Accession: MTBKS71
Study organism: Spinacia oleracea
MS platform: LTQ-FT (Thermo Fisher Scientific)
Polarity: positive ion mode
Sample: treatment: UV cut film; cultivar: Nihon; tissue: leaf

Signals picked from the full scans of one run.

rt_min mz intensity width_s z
45.32 614.271 1.7e4 35 -
45.32 1382.054 1.2e4 16 -
45.41 789.759 1.4e4 10 -
45.41 394.886 1.2e4 16 -
45.41 425.260 9.0e3 12 -
45.41 368.561 8.8e3 21 -
45.41 551.855 7.9e3 23 -
45.41 381.036 7.7e3 17 -
45.45 236.184 2.4e4 16 -
45.45 552.853 1.4e4 14 -
45.45 378.030 8.0e3 27 -
45.48 308.001 2.3e4 48 -
45.48 691.061 1.7e4 23 -
45.51 368.579 7.7e3 40 -
45.51 376.033 7.3e3 82 -
45.61 236.184 2.2e4 10 -
45.64 1278.711 1.7e4 86 -
45.64 1280.215 1.3e4 80 -
45.67 506.325 1.0e4 13 -
45.67 794.607 7.4e3 46 -
45.76 757.528 1.9e4 57 -
45.76 960.578 1.3e4 71 1
45.76 1007.646 1.2e4 73 -
45.76 382.030 7.9e3 41 -
45.79 1279.212 2.9e4 90 -
45.79 691.069 2.4e4 33 -
45.79 595.474 2.1e4 50 1
45.79 394.903 1.5e4 34 -
45.79 975.547 1.3e4 78 -
45.82 308.001 2.4e4 17 1
45.82 614.286 2.3e4 31 -
45.82 552.857 2.0e4 25 -
45.82 789.789 1.9e4 31 -
45.82 541.283 1.7e4 30 3
45.82 775.510 1.7e4 53 -
45.82 1105.687 1.3e4 29 -
45.82 621.272 1.2e4 28 -
45.82 368.575 1.1e4 16 -
45.82 1166.007 7.9e3 22 -
45.82 311.995 7.9e3 71 -
45.85 691.053 1.9e4 12 -
45.85 655.514 1.4e4 61 -
45.85 335.259 1.2e4 33 -
45.85 784.479 1.0e4 17 -
45.85 368.569 9.4e3 9 -
45.85 843.456 8.5e3 40 1
45.85 345.538 7.5e3 23 -
45.88 394.899 1.7e4 9 -
45.88 502.599 1.5e4 31 -
45.88 460.715 1.5e4 12 -
45.88 921.416 1.4e4 42 -
45.88 1382.087 1.3e4 35 -
45.88 1261.699 1.0e4 49 1
45.88 968.634 9.7e3 59 1
45.91 309.998 2.4e4 106 -
45.91 425.278 1.5e4 35 -
45.91 794.608 1.2e4 73 -
45.91 954.575 8.5e3 80 -
45.94 654.511 2.9e4 63 -
45.94 1103.706 2.8e4 403 -
45.94 1120.734 2.2e4 108 -
45.94 614.471 1.1e4 53 -
45.94 496.341 9.0e3 22 -
45.94 378.030 8.6e3 23 -
45.94 784.561 8.4e3 56 -
45.94 1022.664 7.3e3 48 -
45.97 502.608 1.3e4 49 -
45.97 1286.704 1.2e4 82 -
45.97 381.036 1.1e4 33 -
45.97 1146.759 9.5e3 67 -
45.97 1312.625 8.5e3 39 -
46.00 789.806 1.7e4 22 -
46.00 601.411 1.4e4 35 -
46.00 937.551 1.2e4 57 1
46.00 758.531 1.2e4 37 -
46.00 1072.874 9.8e3 33 1
46.00 425.282 8.6e3 14 -
46.00 502.601 8.0e3 10 -
46.02 789.624 2.2e4 92 -
46.02 691.081 2.2e4 19 -
46.02 552.869 1.5e4 14 -
46.02 852.809 1.3e4 57 1
46.02 394.909 1.3e4 17 -
46.02 425.287 1.2e4 15 -
46.02 368.582 7.9e3 15 -
46.02 776.514 7.7e3 41 -
46.02 795.611 7.5e3 39 -
46.05 760.561 1.7e4 102 1
46.05 786.575 1.3e4 90 1
46.05 921.435 1.2e4 17 -
46.05 1165.337 1.1e4 33 -
46.05 460.727 1.0e4 39 -
46.05 763.597 8.2e3 41 -
46.05 957.627 7.4e3 84 -
46.08 613.468 2.4e4 61 -
46.08 789.820 1.5e4 30 -
46.08 1134.750 1.3e4 127 -
46.08 1105.719 1.2e4 12 -
46.08 460.735 1.1e4 15 -
46.08 1314.624 8.2e3 76 1
46.08 378.030 8.2e3 10 -
46.11 308.001 2.1e4 10 -
46.11 959.575 1.9e4 92 -
46.11 614.309 1.9e4 35 -
46.11 853.143 1.8e4 73 3
46.11 502.619 1.3e4 27 -
46.11 425.294 1.2e4 35 -
46.11 1287.706 9.3e3 73 -
46.11 814.634 8.9e3 51 1
46.14 691.090 1.9e4 22 -
46.14 394.912 1.2e4 38 -
46.14 1104.710 9.3e3 55 -
46.14 579.285 8.1e3 15 -
46.14 996.630 8.1e3 48 1
46.17 236.184 2.1e4 12 -
46.17 1279.714 2.0e4 84 -
46.17 614.298 1.8e4 43 -
46.17 1382.142 1.4e4 21 -
46.17 1105.733 1.1e4 14 -
46.17 502.611 9.2e3 22 -
46.17 1008.649 8.3e3 59 -
46.17 565.405 7.8e3 12 -
46.20 552.877 1.5e4 28 -
46.20 425.300 9.9e3 10 -
46.23 309.998 2.5e4 11 -
46.23 335.259 1.0e4 27 -
46.26 381.036 1.1e4 23 -
46.26 552.900 9.3e3 11 -
46.26 614.335 9.2e3 11 -
46.26 789.849 7.9e3 11 -
46.31 691.105 1.7e4 12 -
46.31 614.318 1.7e4 18 -
46.31 552.888 1.5e4 18 -
46.31 394.923 1.3e4 28 -
46.31 502.626 1.2e4 23 -
46.31 921.468 1.2e4 9 -
46.31 425.300 1.1e4 14 -
46.31 1021.661 1.1e4 61 -
46.31 460.742 9.5e3 18 -
46.37 976.552 7.8e3 43 -
46.40 236.184 2.1e4 18 -
46.40 921.435 1.1e4 15 -
46.44 812.420 8.9e3 24 -
46.50 691.076 1.7e4 17 -
46.53 425.281 9.0e3 25 -
46.56 541.283 2.1e4 35 -
46.56 394.906 9.4e3 28 -
46.59 691.059 1.6e4 19 -
46.59 552.848 1.2e4 17 -
46.59 394.895 8.5e3 19 -
46.59 502.591 7.6e3 14 -
46.62 236.184 2.2e4 27 -
46.62 614.279 1.6e4 25 -
46.62 1382.101 1.1e4 17 -
46.62 1105.696 1.0e4 15 -
46.62 921.420 9.5e3 27 -
46.62 425.275 9.2e3 21 -
46.66 789.794 1.4e4 28 -
46.66 394.900 9.8e3 21 -
46.69 309.998 2.2e4 42 -
46.69 552.856 1.4e4 14 -
46.69 502.598 1.0e4 19 -
46.69 460.716 9.7e3 21 -
46.76 350.117 1.8e4 51 -
46.76 541.375 9.0e3 10 -
46.82 483.273 1.4e4 42 -
46.85 599.411 1.3e4 48 -
46.88 614.313 1.8e4 31 -
46.88 552.890 1.2e4 12 -
46.88 789.832 1.2e4 12 -
46.88 502.628 9.7e3 12 -
46.88 460.743 8.5e3 16 -
46.91 236.184 1.9e4 12 -
46.91 618.425 1.1e4 48 -
46.91 425.295 1.0e4 19 -
46.95 615.405 8.3e3 97 -
46.95 1105.682 8.2e3 18 -
46.98 789.814 1.5e4 54 -
47.04 541.282 1.7e4 21 -
47.08 483.273 7.9e3 13 -
47.14 614.289 1.9e4 13 -
47.14 469.355 1.7e4 64 1
47.14 394.906 1.3e4 6 -
47.17 308.001 2.3e4 19 1
47.17 579.285 9.4e3 23 1
47.17 691.111 8.9e3 14 -
47.17 872.772 7.6e3 13 -
47.21 617.421 2.4e4 46 -
47.21 635.432 2.3e4 21 1
47.21 350.118 1.9e4 76 1
47.21 691.089 1.8e4 44 -
47.21 697.482 1.2e4 89 1
47.21 381.036 1.0e4 107 -
47.21 780.546 9.8e3 118 -
47.21 460.728 9.8e3 17 -
47.24 583.416 1.8e4 13 1
47.24 502.620 9.9e3 37 -
47.27 552.880 1.5e4 40 -
47.30 236.184 2.2e4 13 -
47.30 502.614 1.1e4 15 -
47.33 552.860 9.8e3 11 -
47.36 789.794 1.2e4 12 -
47.36 1105.696 8.5e3 13 -
47.40 1072.240 2.1e4 21 -
47.40 1071.572 1.4e4 16 -
47.40 394.909 1.2e4 23 -
47.40 425.286 1.1e4 12 -
47.40 1382.128 1.0e4 27 -
47.40 502.608 9.7e3 25 -
47.43 541.283 1.9e4 59 -
47.43 691.081 1.9e4 12 -
47.43 1072.574 1.7e4 14 1
47.43 614.296 1.5e4 13 -
47.43 552.870 1.5e4 37 -
47.43 460.726 9.9e3 10 -
47.43 368.583 7.5e3 13 -
47.49 1071.906 1.9e4 19 1
47.59 614.320 1.5e4 18 -
47.59 552.889 1.2e4 23 -
47.59 1105.758 8.7e3 19 -
47.62 308.001 2.1e4 16 -
47.62 394.922 9.7e3 21 -
47.66 236.184 2.1e4 12 -
47.66 691.106 1.5e4 19 -
47.66 789.832 1.2e4 25 -
47.66 921.463 9.2e3 21 -
47.66 1105.740 8.4e3 29 -
47.72 394.929 1.1e4 19 -
47.75 353.269 1.5e4 12 1
47.75 647.544 9.6e3 10 -
47.82 309.998 2.1e4 42 -
47.82 812.415 7.5e3 17 -
47.85 308.001 2.3e4 15 -
47.85 614.290 1.2e4 15 -
47.85 394.907 7.3e3 30 -
47.88 766.539 1.6e4 12 -
47.94 691.100 1.6e4 19 -
47.97 236.184 2.0e4 26 -
48.01 921.441 9.4e3 25 -
48.01 502.611 8.3e3 52 -
48.04 1184.671 1.7e4 58 1
48.04 691.083 1.5e4 21 -
48.04 552.871 1.2e4 30 -
48.04 789.809 1.2e4 25 -
48.04 1105.717 1.0e4 26 -
48.04 394.911 9.6e3 32 -
48.04 425.287 9.2e3 6 -
48.04 1382.128 8.9e3 17 -
48.04 460.728 8.1e3 36 -
48.07 309.998 2.1e4 18 1
48.10 806.543 1.5e4 38 -
48.13 1041.783 9.6e3 40 -
48.16 308.001 2.6e4 31 -
48.16 236.184 2.0e4 13 -
48.16 614.338 1.2e4 16 -
48.19 1096.618 1.4e4 56 -
48.19 1105.733 9.9e3 22 -
48.22 614.314 1.5e4 20 -
48.22 1124.538 1.5e4 44 -
48.22 1123.546 1.2e4 44 -
48.22 425.299 8.8e3 11 -
48.22 460.740 7.8e3 11 -
48.25 831.576 2.3e4 42 -
48.25 583.416 1.4e4 20 1
48.25 730.499 8.3e3 40 -
48.28 552.898 1.5e4 13 -
48.28 502.634 1.2e4 14 -
48.28 425.309 9.8e3 14 -
48.28 909.560 9.4e3 27 1
48.28 1105.757 9.2e3 11 -
48.28 1098.890 8.4e3 27 -
48.31 626.480 2.9e4 36 1
48.31 1185.173 1.4e4 46 -
48.31 921.460 9.2e3 18 -
48.31 335.259 8.7e3 29 -
48.31 789.781 8.1e3 56 -
48.31 381.036 7.7e3 16 -
48.31 807.547 7.4e3 25 -
48.34 817.560 2.2e4 46 -
48.34 585.438 2.1e4 34 -
48.34 691.103 1.7e4 11 -
48.34 567.442 1.5e4 24 1
48.34 789.829 1.4e4 23 -
48.34 460.745 9.9e3 16 -
48.34 779.558 8.2e3 29 1
48.34 792.564 7.3e3 25 1
48.37 309.998 2.5e4 112 1
48.37 769.489 2.4e4 56 1
48.37 236.184 2.1e4 16 -
48.37 785.463 2.0e4 56 1
48.37 729.496 1.8e4 40 -
48.37 353.269 1.3e4 12 -
48.37 747.482 1.3e4 38 -
48.37 1072.875 1.2e4 25 1
48.37 1099.893 7.4e3 23 1
48.40 552.893 1.5e4 33 -
48.40 425.304 9.2e3 11 -
48.43 778.554 1.7e4 31 -
48.43 818.564 1.4e4 33 1
48.43 832.579 1.2e4 42 1
48.43 1104.709 8.2e3 35 -
48.46 1122.541 1.7e4 44 -
48.46 567.442 1.4e4 15 -
48.46 811.914 1.3e4 11 -
48.46 764.506 1.1e4 46 1
48.46 394.904 8.5e3 20 -
48.46 1358.793 8.2e3 42 -
48.49 1183.668 2.1e4 52 2
48.49 614.306 2.0e4 20 -
48.49 691.093 1.9e4 17 -
48.49 552.879 1.6e4 22 -
48.49 394.916 1.3e4 25 -
48.49 502.617 1.2e4 15 -
48.49 425.293 1.2e4 31 -
48.49 460.734 1.1e4 35 -
48.49 1125.542 1.1e4 38 1
48.52 614.292 1.7e4 11 -
48.52 552.864 1.4e4 15 -
48.52 789.798 1.3e4 14 -
48.52 502.604 1.1e4 9 -
48.52 425.283 1.1e4 11 -
48.52 460.725 1.0e4 26 -
48.52 1382.114 9.6e3 44 -
48.52 368.579 7.9e3 11 -
48.55 541.282 1.3e4 33 -
48.55 394.906 9.8e3 15 -
48.58 691.059 1.6e4 27 -
48.58 614.273 1.5e4 11 -
48.58 552.848 1.2e4 13 -
48.58 1097.622 1.2e4 48 -
48.58 460.710 7.4e3 15 -
48.64 308.001 2.3e4 17 -
48.71 236.184 1.9e4 27 -
48.77 691.107 1.4e4 14 -
48.77 614.319 1.2e4 12 -
48.77 1105.759 8.8e3 10 -
48.81 811.920 2.2e4 168 -
48.81 394.918 8.0e3 25 -
48.81 425.294 7.8e3 15 -
48.81 381.036 7.6e3 39 -
48.81 551.854 7.6e3 17 -
48.84 697.482 7.7e3 60 -
48.87 541.282 1.5e4 14 -
48.94 522.357 2.2e4 44 1
48.97 236.184 2.0e4 21 1
49.00 350.117 1.7e4 111 1
49.00 552.867 1.1e4 23 -
49.00 394.909 8.4e3 17 -
49.00 1105.706 8.3e3 29 -
49.03 541.282 1.8e4 29 -
49.03 691.080 1.7e4 53 -
49.03 789.801 1.3e4 37 -
49.03 614.295 1.3e4 23 -
49.03 788.607 9.5e3 56 -
49.06 898.788 8.1e3 33 -
49.06 394.905 8.0e3 14 -
49.23 1382.132 8.1e3 21 -
49.26 614.302 1.2e4 25 -
49.26 789.811 1.1e4 10 -
49.26 394.913 8.0e3 29 -
49.29 409.274 9.3e3 12 -
49.32 308.001 2.2e4 37 -
49.32 691.100 1.5e4 29 -
49.32 614.313 1.4e4 27 -
49.32 502.619 9.0e3 27 -
49.35 324.290 8.9e3 10 -
49.38 1218.781 1.0e4 186 -
49.42 236.184 1.7e4 14 -
49.45 691.110 1.3e4 12 -
49.45 394.927 8.0e3 24 -
49.48 541.282 1.5e4 63 -
49.48 394.922 9.6e3 21 -
49.48 311.995 8.2e3 68 -
49.52 1105.741 8.2e3 16 -
49.55 1082.567 7.8e3 12 1
49.58 308.001 2.5e4 18 -
49.58 236.184 2.1e4 24 -
49.58 1066.238 1.3e4 18 3
49.62 552.854 7.7e3 14 -
49.65 614.295 1.3e4 14 -
49.65 789.799 1.1e4 12 -
49.68 599.411 2.0e4 34 1
49.68 617.421 1.3e4 32 -
49.68 789.846 1.1e4 12 -
49.68 552.897 1.1e4 14 -
49.68 502.633 7.7e3 28 -
49.71 1382.135 8.4e3 33 -
49.74 463.132 1.2e4 12 -
49.74 381.036 8.4e3 34 -
49.78 691.086 1.5e4 34 -
49.78 552.872 1.2e4 34 -
49.78 789.813 1.1e4 31 -
49.78 394.913 9.2e3 22 -
49.78 633.417 9.0e3 24 1
49.78 502.612 9.0e3 22 -
49.78 425.290 8.6e3 20 -
49.78 921.442 8.4e3 37 -
49.81 615.406 2.6e4 34 1
49.81 789.828 1.0e4 16 -
49.84 1105.668 7.4e3 47 -
